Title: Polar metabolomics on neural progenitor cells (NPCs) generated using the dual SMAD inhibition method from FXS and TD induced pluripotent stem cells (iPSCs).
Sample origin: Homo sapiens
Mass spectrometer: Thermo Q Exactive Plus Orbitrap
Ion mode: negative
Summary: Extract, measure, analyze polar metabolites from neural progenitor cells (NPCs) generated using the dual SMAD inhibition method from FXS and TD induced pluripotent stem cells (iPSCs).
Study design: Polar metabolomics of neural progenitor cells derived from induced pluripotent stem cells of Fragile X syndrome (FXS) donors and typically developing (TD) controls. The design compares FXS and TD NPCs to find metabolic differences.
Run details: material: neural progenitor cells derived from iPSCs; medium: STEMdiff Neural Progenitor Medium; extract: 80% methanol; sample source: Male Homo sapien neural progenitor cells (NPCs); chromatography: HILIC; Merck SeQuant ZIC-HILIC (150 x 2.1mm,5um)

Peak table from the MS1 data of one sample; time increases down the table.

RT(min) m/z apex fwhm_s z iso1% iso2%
6.75 285.111 2.0e5 11 - - -
6.75 245.079 1.8e5 18 - - -
6.75 262.095 1.6e5 10 - - -
6.75 248.115 1.5e5 7 - - -
6.76 164.046 1.4e6 18 - - -
6.76 214.073 1.4e6 18 - - -
6.76 184.062 1.4e6 18 - - -
6.76 133.040 1.4e6 18 - - -
6.76 213.089 1.4e6 18 - - -
6.76 152.045 1.3e6 18 - - -
6.76 150.030 1.3e6 18 - - -
6.76 116.024 1.3e6 17 - - -
6.76 201.078 1.3e6 14 - - -
6.76 117.020 1.3e6 10 - - -
6.76 210.078 1.3e6 18 1 15 -
6.76 123.019 1.3e6 18 - - -
6.76 191.057 1.2e6 17 - - -
6.76 166.061 1.2e6 18 - - -
6.76 161.082 1.1e6 18 - - -
6.76 200.094 1.1e6 17 - - -
6.76 188.057 1.1e6 18 - - -
6.76 185.082 1.1e6 18 - - -
6.76 120.019 1.1e6 14 - - -
6.76 147.030 1.1e6 14 - - -
6.76 135.066 9.9e5 14 - - -
6.76 174.066 9.7e5 18 - - -
6.76 183.067 9.5e5 18 - - -
6.76 178.061 9.3e5 18 - - -
6.76 174.078 8.9e5 18 - - -
6.76 115.014 8.9e5 16 - - -
6.76 132.019 8.9e5 14 - - -
6.76 203.093 8.8e5 24 - - -
6.76 164.082 8.8e5 20 - - -
6.76 200.057 8.7e5 14 - - -
6.76 119.060 8.7e5 18 - - -
6.76 205.073 8.6e5 18 - - -
6.76 104.024 8.4e5 13 - - -
6.76 204.088 8.2e5 14 - - -
6.76 156.056 7.9e5 18 - - -
6.76 159.030 7.8e5 14 - - -
6.76 193.072 7.8e5 14 - - -
6.76 76.003 7.7e5 13 - - -
6.76 89.013 7.5e5 18 - - -
6.76 211.073 7.4e5 18 - - -
6.76 158.071 7.2e5 18 - - -
6.76 110.023 7.2e5 41 - - -
6.76 155.035 6.8e5 18 - - -
6.76 135.019 6.7e5 18 - - -
6.76 158.035 6.6e5 18 - - -
6.76 97.003 6.6e5 14 - - -
6.76 177.041 6.6e5 17 - - -
6.76 176.046 6.6e5 18 - - -
6.76 142.040 6.4e5 18 - - -
6.76 255.100 6.2e5 16 - - -
6.76 162.030 6.0e5 18 - - -
6.76 118.003 5.8e5 11 - - -
6.76 84.019 5.8e5 14 - - -
6.76 218.068 5.7e5 17 - - -
6.76 117.045 5.3e5 14 - - -
6.76 94.040 5.2e5 18 - - -
6.76 185.046 5.2e5 18 - - -
6.76 153.030 5.1e5 47 - - -
6.76 182.046 5.1e5 14 - - -
6.76 213.078 5.1e5 16 - - -
6.76 168.041 5.1e5 18 - - -
6.76 109.003 5.0e5 13 - - -
6.76 149.035 5.0e5 18 - - -
6.76 79.029 4.9e5 14 - - -
6.76 126.030 4.7e5 14 - - -
6.76 215.093 4.7e5 18 - - -
6.76 207.088 4.6e5 18 - - -
6.76 212.057 4.6e5 14 - - -
6.76 124.014 4.5e5 14 - - -
6.76 123.030 4.4e5 18 - - -
6.76 190.061 4.3e5 17 - - -
6.76 189.041 4.2e5 18 - - -
6.76 405.105 4.2e5 11 1 17 -
6.76 194.056 4.2e5 14 - - -
6.76 84.027 4.1e5 20 - - -
6.76 219.088 3.9e5 20 - - -
6.76 197.083 3.9e5 13 - - -
6.76 144.019 3.9e5 13 - - -
6.76 146.046 3.9e5 13 - - -
6.76 178.072 3.7e5 14 - - -
6.76 108.032 3.7e5 18 - - -
6.76 206.068 3.6e5 18 - - -
6.76 152.082 3.5e5 18 - - -
6.76 137.071 3.4e5 18 - - -
6.76 181.051 3.1e5 17 - - -
6.76 251.106 3.1e5 13 - - -
6.76 179.093 2.9e5 17 - - -
6.76 216.052 2.9e5 20 - - -
6.76 141.020 2.9e5 11 - - -
6.76 153.066 2.8e5 18 - - -
6.76 192.088 2.7e5 18 - - -
6.76 166.025 2.6e5 13 - - -
6.76 199.098 2.6e5 16 - - -
6.76 209.067 2.5e5 13 - - -
6.76 189.089 2.5e5 14 - - -
6.76 175.025 2.5e5 18 - - -
